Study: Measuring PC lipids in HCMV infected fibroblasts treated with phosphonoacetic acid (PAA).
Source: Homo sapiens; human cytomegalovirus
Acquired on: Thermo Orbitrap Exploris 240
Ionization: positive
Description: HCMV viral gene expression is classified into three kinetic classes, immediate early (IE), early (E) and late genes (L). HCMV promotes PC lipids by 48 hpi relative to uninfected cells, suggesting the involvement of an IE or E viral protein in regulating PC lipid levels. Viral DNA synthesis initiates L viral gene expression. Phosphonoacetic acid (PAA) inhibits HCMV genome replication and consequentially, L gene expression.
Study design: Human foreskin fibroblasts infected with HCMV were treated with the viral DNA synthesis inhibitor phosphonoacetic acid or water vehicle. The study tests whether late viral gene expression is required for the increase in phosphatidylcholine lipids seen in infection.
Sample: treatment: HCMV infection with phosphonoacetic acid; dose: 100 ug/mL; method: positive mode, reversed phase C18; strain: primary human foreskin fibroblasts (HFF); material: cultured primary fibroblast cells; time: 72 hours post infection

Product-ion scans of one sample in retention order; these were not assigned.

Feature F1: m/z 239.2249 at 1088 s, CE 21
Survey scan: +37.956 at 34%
102.1277|100
133.0650|8
89.0597|7
164.1381|6

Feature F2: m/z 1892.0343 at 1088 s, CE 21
1703.2802|100
1821.3584|95
678.8540|90
315.4955|88
188.7452|88
370.7656|87
1404.2234|86
358.7764|86
466.0493|85
316.5652|81
474.4964|80
290.7071|79

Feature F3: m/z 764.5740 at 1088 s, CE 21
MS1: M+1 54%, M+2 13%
102.1277|100
764.5739|36

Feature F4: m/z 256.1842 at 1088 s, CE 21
256.1842|100
194.0095|3
157.0791|1

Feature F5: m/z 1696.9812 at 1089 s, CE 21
1678.2112|100
1435.6646|94
328.9636|85
199.0167|83
185.9204|83
340.5286|77
331.4259|76
570.0757|75
264.4150|74
279.9543|73

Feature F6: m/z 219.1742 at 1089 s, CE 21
219.1742|100
211.1572|3
212.8842|3
57.0534|2
199.0600|2
100.0798|2

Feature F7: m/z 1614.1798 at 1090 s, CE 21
775.8625|100
233.0258|97
751.7792|97
790.1711|96
465.3976|94
647.5432|94
764.2310|86
150.2364|83
552.9813|81
226.9217|80

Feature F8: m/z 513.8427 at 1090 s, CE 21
83.0607|100
305.3200|94
321.9492|91
92.9660|89
58.9698|85
208.0777|79
308.2818|73

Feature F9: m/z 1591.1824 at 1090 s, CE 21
1514.8680|100
778.8978|94
711.8863|93
159.3627|91
521.5452|90
203.7405|90
157.1671|89
326.8382|88

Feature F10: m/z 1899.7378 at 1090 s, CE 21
270.1299|100
1636.9249|92
1698.2738|90
351.9835|82

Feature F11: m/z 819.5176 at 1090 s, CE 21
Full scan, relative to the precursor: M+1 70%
176.9748|100
757.8785|99
127.8723|96
109.9518|90
446.6748|87
393.3814|86
400.8648|86

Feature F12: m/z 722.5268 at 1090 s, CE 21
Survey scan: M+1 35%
722.5264|100
663.4538|30
607.3908|29
551.3271|21
495.2650|10
451.1809|3
93.8625|2
592.5082|2
86.0565|2
379.1736|2

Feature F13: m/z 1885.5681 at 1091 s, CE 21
1138.6940|100
1812.2887|98
168.6321|93
157.3887|92
503.1739|92
1778.4875|87

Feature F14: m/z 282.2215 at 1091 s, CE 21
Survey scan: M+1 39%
282.2221|100
55.7506|4
58.8865|4
146.2824|4
127.0234|4
175.7028|4
116.1991|4
88.3057|4

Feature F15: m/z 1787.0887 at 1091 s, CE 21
1260.2310|100
298.2999|82
208.4196|81
1729.2472|80
448.2816|79
428.6342|72
156.3633|69

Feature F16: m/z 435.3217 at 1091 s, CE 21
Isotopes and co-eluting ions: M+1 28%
435.3261|100
64.9774|35
57.9389|33
57.9666|32
314.3688|31
367.8750|30
310.0105|26
72.8998|26
59.0766|26
67.8957|26

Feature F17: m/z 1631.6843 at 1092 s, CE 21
222.4770|100
654.9575|95
296.2323|95
1360.9360|95
1211.7875|94
1115.7809|92
285.8668|87
456.5306|85
205.0514|81
189.9528|76

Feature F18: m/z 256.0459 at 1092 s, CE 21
256.0462|100
194.0093|76
125.1074|10

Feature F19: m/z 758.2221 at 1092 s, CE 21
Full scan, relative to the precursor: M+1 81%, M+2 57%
758.2222|100
299.0618|30
281.0512|14
415.0358|14
149.0451|12
503.1077|11
429.0894|11
359.0290|11
355.0710|9
221.0844|7
341.0179|7
239.0953|6
225.0430|5
247.2016|4
85.8781|3
147.1638|3
161.1447|3
431.2939|3

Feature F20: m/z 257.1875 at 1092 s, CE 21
257.1874|100
195.0123|3
89.0127|1
64.9967|1
233.8139|1
71.0843|1
130.9478|1
78.1098|1
123.8491|1

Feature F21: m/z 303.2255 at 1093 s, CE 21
102.1277|100
51.0482|6
115.8682|6
101.8719|5

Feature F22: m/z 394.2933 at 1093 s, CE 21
209.1173|100
150.0269|32
88.0041|30
277.1168|28
183.2174|26
104.1048|25
266.1735|24

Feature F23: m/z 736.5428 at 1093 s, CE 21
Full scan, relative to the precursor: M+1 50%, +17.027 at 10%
736.5418|100
663.4515|13
607.3906|9
551.3262|8
495.2656|4
418.9300|4
518.5905|3
127.9023|3
626.8911|3
369.4351|3
158.9650|3
125.1003|3
121.0660|3

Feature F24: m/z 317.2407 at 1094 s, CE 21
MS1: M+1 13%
102.1277|100
103.0744|9
53.8998|8
52.9631|8

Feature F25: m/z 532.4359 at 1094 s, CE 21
142.1227|100
468.6919|26
254.7550|24
321.7067|24
431.7078|23
442.3487|23
189.0678|21

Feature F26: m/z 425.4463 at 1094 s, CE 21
194.2898|100
180.8045|89
64.8539|89
93.8508|84
206.0930|84
86.8635|84
85.5315|82
60.6293|79
56.5718|79
97.1902|77
58.5647|73

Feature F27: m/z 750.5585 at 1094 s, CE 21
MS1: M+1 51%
88.1120|100
750.5577|54

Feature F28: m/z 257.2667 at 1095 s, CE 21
257.2668|100
195.0127|3
196.0054|3
131.8909|1
88.0757|1
86.1189|1
102.9515|1
125.1071|1
145.0481|1
158.8246|1
173.0290|1

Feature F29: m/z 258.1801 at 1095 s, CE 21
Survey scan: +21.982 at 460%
258.1791|100
196.0042|6
93.9572|4
179.0423|3
51.9212|3

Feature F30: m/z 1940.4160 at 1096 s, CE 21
1526.3359|100
811.9142|94
168.1567|94
162.6958|93
184.4038|93
1002.3091|93
181.8669|88
248.9524|87
186.1755|82

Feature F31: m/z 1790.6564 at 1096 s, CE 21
1129.6212|100
931.7980|97
1239.5238|97
1445.1466|96
944.3125|94
161.9622|83
649.3854|83
1200.7935|80
156.5500|79
652.0688|79
470.0418|78
485.8974|78
200.8044|77

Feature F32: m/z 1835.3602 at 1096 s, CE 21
465.5540|100
588.4567|95
785.5837|92
255.6340|88
928.1066|88
230.7098|84
222.0877|84
240.4677|81
805.6141|80
224.0915|79

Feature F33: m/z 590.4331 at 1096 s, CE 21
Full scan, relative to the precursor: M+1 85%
102.1276|100
590.4332|28
238.8793|15
500.9660|14

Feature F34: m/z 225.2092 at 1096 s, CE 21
102.1276|100
100.1120|89
88.1121|13
143.1180|9

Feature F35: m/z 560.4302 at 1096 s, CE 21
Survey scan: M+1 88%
170.1541|100
229.8434|61
235.2783|60
96.0759|58
117.8536|56
441.1100|55
195.8092|53

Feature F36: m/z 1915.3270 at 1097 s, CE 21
1548.7454|100
1136.3125|74
267.0125|73
777.2078|73
977.4061|69
536.7702|63
185.7015|63
215.5337|61

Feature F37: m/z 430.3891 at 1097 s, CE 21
158.9640|100
60.0809|23
64.9773|15
430.3886|13
404.3456|8
98.9837|8
322.1615|7
380.6539|7
103.0042|7
147.1306|7
300.9816|7

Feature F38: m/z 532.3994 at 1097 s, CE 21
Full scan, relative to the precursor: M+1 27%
142.1227|100
313.7039|21
134.1525|21
59.8960|19

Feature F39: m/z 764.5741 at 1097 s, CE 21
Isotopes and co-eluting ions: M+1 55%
102.1276|100
764.5733|36

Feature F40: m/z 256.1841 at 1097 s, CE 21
256.1841|100
194.0093|4
125.1071|1
88.0757|1

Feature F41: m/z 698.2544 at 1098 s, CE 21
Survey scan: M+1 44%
698.2555|100
295.1030|38
239.0952|36
221.0844|31
102.1277|31
369.1237|25
353.8951|20
74.8898|18
99.1221|17
367.1830|17
175.8006|16

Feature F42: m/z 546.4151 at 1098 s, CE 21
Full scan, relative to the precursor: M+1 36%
156.1382|100
229.0794|38
136.8655|35
69.0087|31
163.0539|28
91.9690|28
103.8703|27
505.7048|27

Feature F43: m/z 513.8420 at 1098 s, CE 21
461.4432|100
471.7980|100
225.2571|99
134.1467|98
55.9746|97
137.1110|91
137.0724|86

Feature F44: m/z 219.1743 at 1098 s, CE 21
219.1742|100
156.9318|2

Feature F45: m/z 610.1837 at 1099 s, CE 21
610.1844|100
355.0701|82
239.0945|15
102.1280|11
528.5527|11
420.6696|10
364.3276|9
128.1656|9

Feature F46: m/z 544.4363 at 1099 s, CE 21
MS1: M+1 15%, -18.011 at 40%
227.0835|100
130.0903|76
294.8165|73
64.9776|72
74.9854|64
526.1292|61
166.9071|57

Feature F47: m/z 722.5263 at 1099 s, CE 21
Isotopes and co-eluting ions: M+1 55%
722.5261|100
663.4524|35
607.3909|26
551.3284|23
495.2654|8
608.3869|3
580.0283|3
526.1277|3
390.9260|3
640.4776|2
330.9748|2
286.7477|2
505.3759|2

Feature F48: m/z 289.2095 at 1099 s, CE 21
88.1121|100
274.7194|12
205.8127|11
86.9631|10
62.0928|10

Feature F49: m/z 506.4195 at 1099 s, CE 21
102.1279|100
116.1070|82
387.1276|71
201.0218|71
202.9865|69
80.0511|67
299.9999|67
171.2032|65
63.9853|65
207.0362|64
57.0205|59

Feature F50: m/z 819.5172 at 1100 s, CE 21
156.1748|100
491.8562|40
156.1379|37
189.0760|36
360.7370|36
396.2251|35
595.5573|35
288.0936|33
255.8685|33
331.7388|32
176.1773|32

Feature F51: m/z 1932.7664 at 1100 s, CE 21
1395.9170|100
660.2849|85
845.0372|83
1776.7367|81
1003.2310|81
1782.5491|80
678.4327|78
227.4230|76
394.6539|70
226.3502|68

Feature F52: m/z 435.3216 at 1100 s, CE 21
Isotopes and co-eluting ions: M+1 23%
435.3268|100
244.2167|39
189.4353|37
61.2271|37
155.5135|36
115.1761|36
168.4134|34
264.9315|34
97.8354|33
93.5902|31

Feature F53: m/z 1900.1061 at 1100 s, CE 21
971.6390|100
493.8951|93
550.9744|91
803.4846|91
209.4350|90
308.4275|90
1819.1694|89
310.9423|87
1482.6484|84
714.2257|83

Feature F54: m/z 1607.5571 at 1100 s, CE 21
391.6133|100
1157.2478|100
506.5444|95
824.8998|90
193.2250|90
869.0394|88
191.3450|86
904.1340|85
225.7300|80

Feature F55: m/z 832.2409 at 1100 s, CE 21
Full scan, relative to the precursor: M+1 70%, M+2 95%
355.0699|100
170.1907|72
356.0707|62
281.0522|44
170.1539|40
239.0950|39
629.2130|39
449.4897|36
139.9096|36
116.8984|32

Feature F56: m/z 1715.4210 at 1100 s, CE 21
215.9617|100
1057.0608|97
1198.8737|91
648.2385|88
599.9199|86
160.4379|86
638.5011|86
236.3113|81

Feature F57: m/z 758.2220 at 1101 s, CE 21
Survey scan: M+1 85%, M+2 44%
758.2211|100
299.0619|27
429.0879|17
355.0706|15
359.0281|13
415.0374|13
281.0512|13
221.0845|12
341.0176|11
503.1057|9
225.0431|9
149.0448|8
239.0938|4
126.9737|4
184.0736|4

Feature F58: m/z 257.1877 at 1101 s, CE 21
257.1875|100
195.0128|3
172.8929|1
98.0529|1
140.0222|1
96.0912|1

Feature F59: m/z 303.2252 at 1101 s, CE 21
102.1276|100
88.1120|11
155.9476|6
131.1354|6

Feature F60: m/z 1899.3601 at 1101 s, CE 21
1621.7620|100
1377.8737|91
435.0674|90
235.1431|88
476.1969|85
160.7728|84
348.9143|82
150.8088|80
1623.7649|80
444.1962|77
474.3843|76
216.4931|76
180.1940|75
210.0486|74
255.2436|72

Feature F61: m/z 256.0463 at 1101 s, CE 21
256.0461|100
194.0092|61
125.1072|12
88.0758|8

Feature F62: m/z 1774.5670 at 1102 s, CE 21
444.3834|100
314.5524|97
1413.1554|92
728.8172|91
162.6219|91
425.0124|87
155.2910|86
405.0002|86
203.0704|84
444.9787|83
1604.1899|83

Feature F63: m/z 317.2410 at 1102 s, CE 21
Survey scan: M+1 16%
102.1277|100
178.4877|9
250.2772|9
66.4227|9
309.4312|9
80.2882|9
210.6119|9
58.2918|8
52.5655|8
52.7320|8
53.3374|7
